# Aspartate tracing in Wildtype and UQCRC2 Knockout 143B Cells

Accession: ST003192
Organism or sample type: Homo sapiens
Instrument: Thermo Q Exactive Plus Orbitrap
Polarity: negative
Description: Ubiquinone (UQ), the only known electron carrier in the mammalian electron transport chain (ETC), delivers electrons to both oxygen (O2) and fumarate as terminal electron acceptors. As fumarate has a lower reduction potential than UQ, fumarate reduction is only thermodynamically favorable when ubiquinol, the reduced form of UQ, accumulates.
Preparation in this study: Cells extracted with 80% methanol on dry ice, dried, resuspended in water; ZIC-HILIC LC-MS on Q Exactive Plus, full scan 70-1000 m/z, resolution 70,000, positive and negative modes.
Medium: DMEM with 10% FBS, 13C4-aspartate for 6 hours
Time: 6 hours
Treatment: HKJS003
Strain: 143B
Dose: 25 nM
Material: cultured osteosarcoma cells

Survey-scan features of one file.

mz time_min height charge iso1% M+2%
445.940 12.77 5.9e4 - - -
305.061 12.77 4.7e4 - - -
440.008 12.77 4.6e4 1 30 -
159.526 12.77 3.7e4 - - -
446.942 12.77 3.4e4 - - -
233.029 12.77 3.2e4 - - -
364.013 12.77 3.2e4 1 22 -
217.853 12.77 2.7e4 - - -
244.064 12.77 2.7e4 - - -
214.188 12.77 2.5e4 - - -
358.018 12.77 4.9e4 1 12 -
440.021 12.79 5.2e4 - - -
441.984 12.79 2.4e4 - - -
462.003 12.80 4.1e4 - - -
110.023 12.84 1.7e5 - - -
125.899 12.84 4.0e4 - - -
295.830 12.84 2.8e4 - - -
209.008 12.87 1.6e5 - - -
294.831 12.87 7.6e4 - - -
157.128 12.87 6.8e4 - - -
77.968 12.87 3.8e4 - - -
152.070 12.87 3.7e4 - - -
105.054 12.87 2.6e4 - - -
165.018 12.89 1.4e5 - - -
107.043 12.89 5.8e4 - - -
186.077 12.89 4.9e4 - - -
201.077 12.89 2.8e4 - - -
194.939 12.89 2.6e4 - - -
133.086 12.89 2.5e4 - - -
94.036 12.91 1.9e5 - - -
116.932 12.91 3.9e4 - - -
133.064 12.91 3.7e4 - - -
133.990 12.91 3.3e4 - - -
123.080 12.91 2.9e4 - - -
164.894 12.91 2.7e4 - - -
130.058 12.91 2.7e4 - - -
189.077 12.91 2.6e4 - - -
127.050 12.91 2.4e4 - - -
157.129 12.94 6.7e4 - - -
144.055 12.94 3.1e4 - - -
164.115 12.94 3.1e4 - - -
125.034 12.94 3.1e4 - - -
122.966 12.94 2.9e4 - - -
170.899 12.94 2.6e4 - - -
183.066 12.94 2.4e4 - - -
179.055 12.96 3.5e4 - - -
211.169 12.96 2.7e4 - - -
158.892 12.96 2.7e4 - - -
197.154 12.96 2.5e4 - - -
216.915 12.99 3.4e4 - - -
108.020 12.99 3.2e4 - - -
165.054 13.01 3.0e4 - - -
156.138 13.01 2.5e4 - - -
107.933 13.01 2.3e4 - - -
99.924 13.04 1.5e5 - - -
93.000 13.04 4.0e4 - - -
125.899 13.04 4.0e4 - - -
88.002 13.04 3.2e4 - - -
150.055 13.04 3.1e4 - - -
105.054 13.04 2.4e4 - - -
122.043 13.06 2.9e4 - - -
139.039 13.06 2.5e4 - - -
148.050 13.08 1.1e5 - - -
145.050 13.08 1.1e5 - - -
122.035 13.08 9.7e4 - - -
136.050 13.08 8.7e4 - - -
118.040 13.08 8.2e4 - - -
107.024 13.08 7.0e4 - - -
107.043 13.08 5.4e4 - - -
157.115 13.08 5.3e4 - - -
125.034 13.08 4.7e4 - - -
124.050 13.08 4.6e4 - - -
160.050 13.08 4.2e4 - - -
135.055 13.08 4.1e4 - - -
132.899 13.08 4.0e4 - - -
235.078 13.08 3.4e4 - - -
216.088 13.08 2.8e4 - - -
137.890 13.08 2.7e4 - - -
144.055 13.08 2.7e4 - - -
99.080 13.08 2.6e4 - - -
172.097 13.08 2.4e4 - - -
154.061 13.08 2.3e4 - - -
153.091 13.11 1.7e5 - - -
109.028 13.11 4.0e4 - - -
177.077 13.11 3.1e4 - - -
133.086 13.11 3.0e4 - - -
153.054 13.11 2.8e4 - - -
178.058 13.13 6.3e4 - - -
384.192 13.13 2.6e4 - - -
176.082 13.13 2.6e4 - - -
193.046 13.13 2.5e4 - - -
154.946 13.16 1.0e5 - - -
195.085 13.16 8.4e4 - - -
157.116 13.16 6.9e4 - - -
293.063 13.16 6.3e4 1 6 -
238.897 13.16 2.9e4 - - -
111.080 13.16 2.6e4 - - -
116.932 13.18 3.5e4 - - -
100.932 13.18 3.0e4 - - -
198.112 13.18 2.5e4 - - -
226.108 13.18 2.3e4 - - -
163.061 13.21 9.2e4 - - -
105.044 13.21 6.7e4 - - -
175.061 13.21 5.9e4 - - -
147.066 13.21 4.8e4 - - -
107.024 13.21 4.5e4 - - -
189.077 13.21 3.8e4 - - -
198.077 13.21 3.2e4 - - -
146.071 13.21 3.1e4 - - -
195.138 13.21 3.0e4 - - -
125.034 13.21 2.8e4 - - -
133.039 13.21 2.6e4 - - -
90.922 13.21 2.6e4 - - -
110.035 13.21 2.5e4 - - -
149.059 13.21 2.4e4 - - -
154.094 13.21 2.3e4 - - -
134.035 13.23 7.9e4 - - -
84.008 13.23 3.6e4 - - -
127.013 13.23 3.5e4 - - -
154.061 13.23 3.1e4 - - -
156.077 13.23 2.9e4 - - -
253.076 13.23 2.9e4 - - -
131.034 13.25 9.2e4 - - -
213.083 13.25 3.8e4 - - -
108.020 13.25 3.5e4 - - -
110.974 13.25 2.8e4 - - -
186.084 13.25 2.7e4 - - -
76.990 13.25 2.6e4 - - -
186.157 13.25 2.6e4 - - -
126.018 13.25 2.4e4 - - -
214.188 13.28 3.4e4 - - -
97.039 13.28 2.8e4 - - -
157.128 13.30 5.7e4 - - -
140.070 13.30 4.4e4 - - -
105.033 13.33 3.4e4 - - -
158.892 13.33 2.4e4 - - -
87.044 13.35 1.8e5 - - -
126.091 13.35 2.5e4 - - -
136.995 13.37 3.2e4 - - -
126.055 13.37 2.7e4 - - -
255.250 13.37 2.4e4 - - -
156.138 13.40 2.8e4 - - -
99.080 13.40 2.7e4 - - -
130.058 13.40 2.6e4 - - -
164.115 13.42 3.3e4 - - -
105.018 13.42 3.1e4 - - -
137.890 13.45 2.8e4 - - -
164.107 13.45 2.6e4 - - -
127.050 13.45 2.5e4 - - -
165.054 13.45 2.4e4 - - -
195.138 13.45 2.4e4 - - -
144.073 13.47 3.3e4 - - -
196.928 13.50 3.8e4 - - -
77.968 13.50 3.6e4 - - -
214.070 13.50 3.5e4 - - -
152.070 13.50 2.8e4 - - -
120.971 13.50 2.7e4 - - -
183.066 13.50 2.5e4 - - -
170.899 13.50 2.5e4 - - -
126.055 13.52 2.9e4 - - -
168.910 13.54 3.0e4 - - -
177.902 13.54 2.7e4 - - -
254.913 13.54 2.5e4 - - -
126.029 13.54 2.4e4 - - -
131.035 13.57 1.1e5 - - -
147.066 13.57 7.1e4 - - -
149.046 13.57 3.4e4 - - -
164.045 13.57 2.7e4 - - -
152.045 13.57 2.7e4 - - -
136.039 13.59 3.9e4 - - -
123.080 13.59 3.0e4 - - -
94.992 13.62 1.5e5 - - -
83.024 13.62 1.4e5 - - -
135.055 13.62 3.0e4 - - -
216.088 13.62 2.7e4 - - -
173.046 13.64 3.5e4 - - -
225.089 13.64 2.3e4 - - -
118.925 13.67 1.4e5 - - -
131.034 13.67 5.2e4 - - -
255.246 13.67 4.2e4 - - -
137.023 13.67 3.8e4 - - -
110.035 13.67 3.7e4 - - -
181.086 13.67 3.6e4 - - -
112.998 13.67 2.4e4 - - -
126.091 13.67 2.4e4 - - -
98.023 13.69 2.0e5 - - -
87.044 13.69 1.8e5 - - -
196.975 13.69 5.3e4 - - -
192.022 13.69 2.4e4 - - -
136.995 13.69 2.4e4 - - -
157.129 13.71 6.8e4 - - -
186.077 13.71 6.5e4 - - -
170.081 13.71 4.7e4 - - -
126.029 13.71 3.5e4 - - -
78.965 13.71 3.3e4 - - -
122.966 13.71 3.1e4 - - -
151.075 13.71 3.1e4 - - -
151.050 13.71 2.8e4 - - -
216.915 13.71 2.8e4 - - -
228.088 13.71 2.7e4 - - -
